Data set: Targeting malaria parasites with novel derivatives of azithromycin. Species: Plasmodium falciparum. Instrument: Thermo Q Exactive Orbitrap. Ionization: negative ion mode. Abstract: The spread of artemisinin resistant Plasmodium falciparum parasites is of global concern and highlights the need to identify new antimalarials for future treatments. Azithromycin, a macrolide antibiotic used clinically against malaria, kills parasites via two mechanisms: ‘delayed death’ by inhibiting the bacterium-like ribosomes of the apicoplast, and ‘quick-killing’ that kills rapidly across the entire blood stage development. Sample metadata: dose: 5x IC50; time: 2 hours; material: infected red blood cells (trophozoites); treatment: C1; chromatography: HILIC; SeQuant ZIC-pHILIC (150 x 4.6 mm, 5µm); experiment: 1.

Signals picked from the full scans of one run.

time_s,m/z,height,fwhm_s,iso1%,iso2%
883,143.108,6.6e4,83,-,-
883,202.003,6.0e4,14,-,-
883,399.037,5.6e4,11,-,-
883,252.010,5.6e4,13,-,-
883,713.085,5.6e4,10,-,-
883,666.128,5.1e4,7,-,-
883,457.019,4.7e4,7,-,-
883,502.085,3.5e4,8,-,-
884,348.091,2.9e5,11,11,-
884,211.001,2.4e5,15,-,-
884,273.992,2.0e5,12,-,-
884,353.037,1.5e5,10,-,-
884,266.006,1.1e5,13,-,-
884,314.136,1.0e5,12,-,-
884,544.051,7.9e4,8,-,-
884,435.039,7.2e4,10,-,-
884,717.185,5.4e4,8,-,-
884,519.075,4.7e4,9,-,-
884,410.027,4.4e4,25,-,-
884,306.049,4.1e4,12,-,-
884,688.110,4.0e4,8,-,-
884,149.045,3.5e4,13,-,-
885,571.237,1.1e5,14,31,-
885,323.097,7.1e4,14,-,-
885,379.116,6.4e4,10,-,-
885,223.994,5.3e4,12,-,-
885,620.364,4.1e4,7,-,-
885,339.068,3.7e4,10,-,-
886,505.113,1.2e5,8,-,-
886,232.046,1.1e5,13,-,-
886,370.073,7.5e4,11,-,-
886,292.115,7.2e4,7,-,-
886,483.132,7.0e4,7,-,-
886,618.359,6.5e4,19,-,-
886,242.052,5.5e4,10,-,-
886,372.102,4.5e4,9,-,-
886,696.131,4.3e4,7,-,-
886,282.110,3.9e4,5,-,-
887,89.024,1.3e5,15,-,-
887,113.024,1.1e5,15,-,-
887,527.096,1.1e5,6,-,-
887,119.035,8.2e4,16,-,-
887,294.180,7.2e4,89,-,-
887,101.024,7.1e4,14,-,-
887,141.017,6.4e4,14,-,-
887,305.087,5.9e4,24,-,-
887,394.084,5.8e4,9,-,-
887,352.053,5.3e4,8,-,-
887,330.071,3.7e4,6,-,-
887,119.050,3.4e4,13,-,-
888,358.061,1.5e5,10,-,-
888,143.035,7.9e4,21,-,-
888,201.038,5.7e4,10,-,-
888,153.017,5.0e4,11,-,-
888,526.112,4.3e4,6,-,-
888,398.053,4.2e4,6,-,-
888,516.142,4.1e4,5,-,-
888,345.080,4.0e4,11,-,-
888,185.057,1.4e5,17,-,-
888,504.130,1.3e5,7,-,-
888,334.126,8.8e4,8,-,-
888,482.147,7.0e4,6,-,-
888,359.118,6.0e4,5,-,-
888,227.065,5.6e4,8,-,-
888,239.065,4.3e4,8,-,-
888,695.147,3.4e4,6,-,-
889,301.066,1.8e5,12,-,-
889,291.132,1.2e5,10,-,-
889,225.049,7.9e4,11,-,-
889,155.066,7.0e4,14,-,-
889,249.047,6.1e4,7,-,-
889,356.150,5.9e4,11,-,-
889,334.106,3.7e4,11,-,-
889,341.109,3.6e4,15,-,-
890,335.095,2.0e5,9,13,-
890,384.098,1.3e5,15,20,-
890,645.402,8.9e4,12,-,-
890,323.048,7.7e4,12,-,-
890,188.068,7.1e4,14,-,-
890,347.107,6.0e4,8,-,-
890,201.019,5.9e4,9,-,-
890,503.145,4.8e4,7,-,-
890,496.109,4.2e4,7,-,-
890,277.145,3.6e4,60,-,-
890,469.116,3.5e4,6,-,-
891,597.398,2.0e5,10,-,-
891,193.065,1.1e5,15,-,-
891,823.565,8.3e4,11,-,-
891,481.164,8.2e4,6,-,-
891,288.982,6.5e4,11,-,-
891,345.029,6.3e4,10,-,-
891,265.022,5.1e4,8,-,-
891,203.021,4.0e4,9,-,-
892,273.008,2.4e5,11,5,-
892,357.077,1.4e5,9,-,-
892,313.001,8.3e4,10,-,-
892,183.018,6.9e4,11,-,-
892,223.011,5.8e4,11,-,-
892,322.115,4.9e4,6,-,-
892,350.041,3.7e4,12,-,-
893,229.044,2.4e5,12,-,-
893,300.120,1.8e5,24,16,-
893,312.094,1.1e5,11,13,-
893,217.083,1.0e5,14,-,-
893,251.026,8.6e4,11,-,-
893,468.133,8.1e4,8,-,-
893,166.958,6.8e4,44,-,-
893,378.973,4.1e4,7,-,-
893,646.405,3.4e4,10,-,-
894,344.046,1.4e5,9,8,-
894,490.115,8.1e4,8,-,-
894,338.038,5.3e4,10,-,-
894,278.100,5.0e4,5,-,-
894,120.046,4.9e4,17,-,-
894,512.095,4.0e4,9,-,-
895,322.063,2.8e5,9,11,-
895,273.038,5.6e4,14,-,-
895,477.084,5.5e4,10,-,-
895,384.037,5.4e4,10,-,-
895,145.042,5.1e4,10,-,-
895,360.019,4.0e4,7,-,-
896,455.101,9.5e4,9,-,-
896,251.990,5.8e4,17,-,-
896,339.058,3.6e4,9,-,-
897,267.073,6.6e4,15,-,-
897,499.064,5.1e4,8,-,-
897,461.097,4.9e4,17,-,-
897,558.065,4.7e4,14,-,-
897,227.202,4.4e4,16,-,-
898,132.010,1.1e5,5,-,-
898,549.101,5.6e4,12,-,-
898,641.053,3.8e4,7,-,-
899,343.118,1.0e5,14,-,-
899,174.041,3.4e4,11,-,-
900,442.069,2.2e5,9,18,-
900,428.026,1.6e5,12,16,-
900,123.902,1.5e5,84,-,-
900,620.138,1.4e5,10,22,-
900,464.051,1.2e5,10,17,-
900,346.987,1.1e5,12,-,-
900,125.900,8.9e4,82,-,-
900,642.119,8.3e4,12,16,-
900,133.028,7.6e4,15,-,-
900,401.016,7.3e4,17,-,-
900,371.006,6.4e4,11,-,-
900,348.007,5.7e4,12,-,-
900,619.069,5.4e4,8,-,-
900,451.041,5.2e4,12,-,-
900,635.043,4.7e4,7,-,-
900,386.981,4.2e4,8,-,-
900,498.138,3.6e4,9,-,-
901,326.026,1.8e5,12,14,-
901,265.068,1.1e5,10,-,-
901,304.044,1.1e5,10,-,-
901,481.046,6.8e4,8,-,-
901,187.988,6.6e4,15,-,-
901,237.995,6.4e4,15,-,-
901,483.078,6.0e4,15,-,-
901,584.078,5.2e4,10,-,-
901,182.010,5.0e4,73,-,-
901,664.101,4.2e4,8,-,-
901,239.140,4.1e4,17,-,-
901,149.009,4.1e4,17,-,-
901,132.868,3.7e4,21,-,-
901,520.119,3.7e4,12,-,-
902,115.004,2.9e5,16,-,-
902,169.986,1.9e5,15,-,-
902,216.013,1.6e5,15,-,-
902,303.025,1.6e5,11,8,-
902,325.007,8.8e4,11,-,-
902,458.042,7.5e4,8,-,-
902,486.033,7.3e4,10,-,-
902,480.023,5.7e4,9,-,-
902,365.100,5.2e4,16,-,-
902,315.943,5.2e4,12,-,-
902,571.082,5.1e4,13,-,-
902,116.929,4.7e4,61,-,-
902,597.090,4.1e4,8,-,-
902,365.941,4.0e4,11,-,-
902,509.082,3.9e4,9,-,-
902,553.137,3.8e4,6,-,-
902,502.005,3.5e4,8,-,-
902,269.089,3.4e4,16,-,-
903,132.022,1.5e5,15,-,-
903,811.538,1.3e5,16,32,-
903,275.950,1.3e5,17,-,-
903,413.216,1.2e5,18,21,-
903,192.989,1.0e5,16,-,-
903,299.969,9.6e4,14,-,-
903,227.980,3.6e4,6,-,-
904,209.979,1.5e5,16,-,-
904,217.008,5.0e4,14,-,-
904,247.049,4.1e4,16,-,-
904,287.100,3.5e4,17,-,-
905,132.014,1.2e5,8,-,-
905,132.044,8.4e4,4,-,-
905,420.100,6.1e4,11,-,-
905,489.052,5.9e4,9,-,-
905,467.071,5.8e4,11,-,-
906,286.066,2.4e5,11,-,-
906,398.118,1.1e5,11,21,-
906,441.085,4.5e4,7,-,-
906,324.019,3.9e4,5,-,-
906,485.050,3.8e4,8,-,-
906,377.998,3.5e4,10,-,-
907,229.012,1.1e5,17,-,-
907,356.016,9.0e4,14,-,-
907,346.004,5.5e4,10,-,-
907,302.040,5.0e4,8,-,-
908,144.976,2.6e5,82,-,-
908,290.044,1.6e5,14,13,-
908,308.048,1.3e5,11,-,-
908,209.070,1.2e5,16,-,-
908,330.030,9.6e4,10,-,-
908,417.163,8.3e4,16,29,-
908,473.311,5.4e4,46,17,-
908,478.050,4.8e4,9,-,-
908,548.313,4.3e4,18,-,-
909,516.331,9.2e4,68,11,-
909,300.049,6.6e4,17,-,-
909,716.475,5.2e4,22,-,-
909,134.865,3.7e4,7,-,-
910,265.081,2.1e5,14,13,-
910,221.082,8.7e4,92,-,-
910,250.037,4.1e4,27,-,-
910,115.077,3.7e4,29,-,-
911,237.011,6.3e4,13,-,-
911,301.056,5.1e4,10,-,-
911,342.134,4.3e4,13,-,-
911,488.069,3.8e4,9,-,-
912,583.383,2.6e5,11,-,-
912,215.029,2.0e5,14,-,-
912,114.020,1.3e5,23,-,-
912,307.064,8.4e4,9,-,-
912,397.134,7.5e4,11,-,-
912,281.055,6.3e4,16,-,-
912,477.066,5.4e4,10,-,-
912,320.090,4.4e4,11,-,-
912,782.092,3.6e4,9,-,-
913,258.992,1.8e5,14,-,-
913,345.010,1.1e5,13,-,-
913,156.944,7.2e4,41,-,-
913,329.046,6.2e4,11,-,-
913,263.100,5.6e4,9,-,-
913,187.004,4.6e4,14,-,-
913,419.116,4.4e4,10,-,-
913,305.073,4.2e4,13,-,-
913,199.170,3.6e4,68,-,-
914,122.968,2.1e5,49,-,-
914,169.002,1.7e5,12,-,-
914,809.551,1.0e5,11,-,-
914,231.003,8.7e4,14,-,-
914,298.984,5.7e4,13,-,-
914,227.167,4.1e4,67,-,-
914,569.265,4.0e4,34,41,-
914,216.024,3.6e4,13,-,-
914,499.049,3.4e4,10,-,-
915,208.995,1.7e5,15,-,-
915,380.931,3.9e4,14,-,-
916,628.056,2.2e5,13,20,4
916,314.959,6.7e4,13,-,-
916,252.985,5.8e4,14,-,-
916,650.038,5.0e4,11,-,-
916,308.098,4.0e4,12,-,-
916,366.992,3.7e4,11,-,-
917,217.083,1.8e5,13,5,-
917,274.967,1.7e5,16,-,-
917,232.046,1.4e5,12,-,-
917,644.030,8.4e4,14,33,-
917,90.971,4.9e4,68,-,-
917,344.033,3.6e4,36,-,-
918,302.534,1.3e5,16,30,-
918,176.044,6.4e4,30,-,-
918,290.941,6.3e4,15,-,-
918,162.960,6.0e4,25,-,-
918,181.072,5.2e4,41,-,-
919,188.939,2.1e5,43,-,-
919,206.950,1.4e5,43,-,-
919,228.932,1.1e5,25,-,-
919,320.052,9.9e4,15,-,-
919,222.915,5.3e4,24,-,-
919,666.012,4.5e4,13,-,-
919,342.034,3.5e4,13,-,-
920,184.968,1.9e5,46,-,-
920,140.978,1.3e5,47,-,-
920,313.081,6.3e4,14,-,-
921,310.878,9.8e4,17,-,-
921,148.531,7.1e4,14,-,-
921,339.179,6.1e4,32,28,-
921,358.008,3.6e4,8,-,-
922,446.037,1.3e5,12,15,-
922,206.047,4.9e4,46,-,-
922,258.039,4.1e4,14,-,-
923,244.906,2.0e5,19,-,-
923,259.023,1.4e5,13,6,-
923,182.931,1.3e5,35,-,-
923,214.049,1.2e5,15,-,-
923,283.020,9.9e4,12,-,-
923,288.896,4.4e4,19,-,-
923,206.911,4.2e4,17,-,-
923,366.844,4.2e4,14,-,-
924,260.880,1.7e5,29,-,-
924,274.105,1.1e5,17,14,-
924,156.952,9.6e4,34,-,-
924,298.995,5.0e4,10,-,-
924,336.026,4.9e4,14,-,-
924,350.870,4.1e4,12,-,-
924,222.924,3.8e4,22,-,-
925,94.981,2.7e5,52,-,-
925,326.852,1.1e5,19,-,-
925,369.022,6.5e4,13,-,-
925,304.870,6.1e4,29,-,-
925,238.889,5.0e4,21,-,-
925,384.996,4.6e4,12,-,-
925,266.011,3.7e4,35,-,-
925,404.826,3.5e4,17,-,-
926,200.942,1.8e5,35,-,-
927,246.146,1.8e5,16,-,-
927,382.818,3.5e4,16,-,-
928,679.503,6.5e4,50,28,-
928,469.987,4.5e4,13,-,-
929,251.065,1.8e5,16,10,-
929,448.005,1.5e5,16,12,-
929,346.056,8.7e4,17,14,-
929,307.032,7.3e4,14,-,-
929,485.960,5.7e4,17,-,-
929,291.058,5.5e4,13,-,-
929,351.021,4.2e4,12,-,-
930,373.004,5.5e4,12,-,-
930,169.098,4.8e4,71,-,-
930,138.942,2.5e5,37,-,-
930,307.115,9.1e4,15,-,-
930,388.977,5.1e4,13,-,-
931,267.039,2.2e5,16,-,-
931,463.978,1.5e5,20,11,-
931,168.991,9.2e4,13,-,-
933,227.008,1.5e5,14,-,-
933,430.040,4.0e4,11,-,-
934,211.034,1.2e5,15,-,-
934,248.990,7.9e4,13,-,-
934,396.201,6.1e4,16,-,-
934,172.917,5.7e4,35,-,-
934,392.084,5.2e4,8,-,-
934,681.420,5.2e4,11,31,-
934,264.964,4.2e4,13,-,-
934,233.015,3.6e4,11,-,-
934,366.995,3.4e4,15,-,-
934,127.051,3.4e4,8,-,-
935,323.925,4.3e4,16,-,-
935,352.053,4.1e4,8,-,-
935,267.958,3.8e4,15,-,-
936,330.071,7.9e4,10,-,-
936,368.027,4.8e4,10,-,-
936,408.058,4.7e4,10,-,-
936,818.517,3.4e4,9,54,-
937,161.994,1.4e5,16,-,-
937,201.986,1.0e5,16,-,-
937,290.100,1.0e5,13,10,-
937,180.004,7.4e4,14,-,-
937,362.951,6.6e4,11,-,-
937,390.009,4.6e4,10,-,-
937,172.958,4.3e4,25,-,-
937,217.989,4.2e4,11,-,-
937,604.997,4.0e4,13,-,-
937,154.015,3.8e4,12,-,-
938,203.068,2.0e5,14,-,-
938,283.932,1.5e5,17,-,-
938,223.994,9.7e4,18,-,-
938,340.969,7.5e4,12,-,-
938,592.349,6.8e4,12,31,-
938,261.950,6.1e4,16,-,-
938,129.020,6.0e4,24,-,-
938,351.100,4.1e4,10,-,-
939,281.031,1.9e5,11,-,-
939,318.987,1.8e5,11,-,-
939,177.968,1.6e5,15,-,-
939,303.013,1.1e5,11,-,-
939,200.023,5.8e4,14,-,-
939,195.978,4.5e4,16,-,-
939,334.126,3.8e4,13,-,-
939,304.993,3.5e4,9,-,-
939,460.006,3.4e4,7,-,-
940,239.968,2.7e5,17,-,-
940,678.500,2.4e5,71,-,-
940,299.906,2.2e5,15,3,14
940,233.934,2.2e5,14,-,-
940,782.540,1.2e5,10,46,-
940,378.925,8.0e4,12,-,-
940,394.899,5.5e4,12,-,-
940,356.943,4.7e4,15,-,-
940,188.018,4.4e4,13,-,-
940,283.011,4.1e4,10,-,-
940,279.916,4.1e4,9,-,-
940,478.880,3.8e4,11,-,-
940,446.013,3.4e4,11,-,-
940,405.870,3.4e4,17,-,-
941,231.060,1.0e5,10,-,-
941,247.034,9.6e4,10,-,-
941,339.899,7.4e4,17,-,-
941,383.888,4.3e4,20,-,-
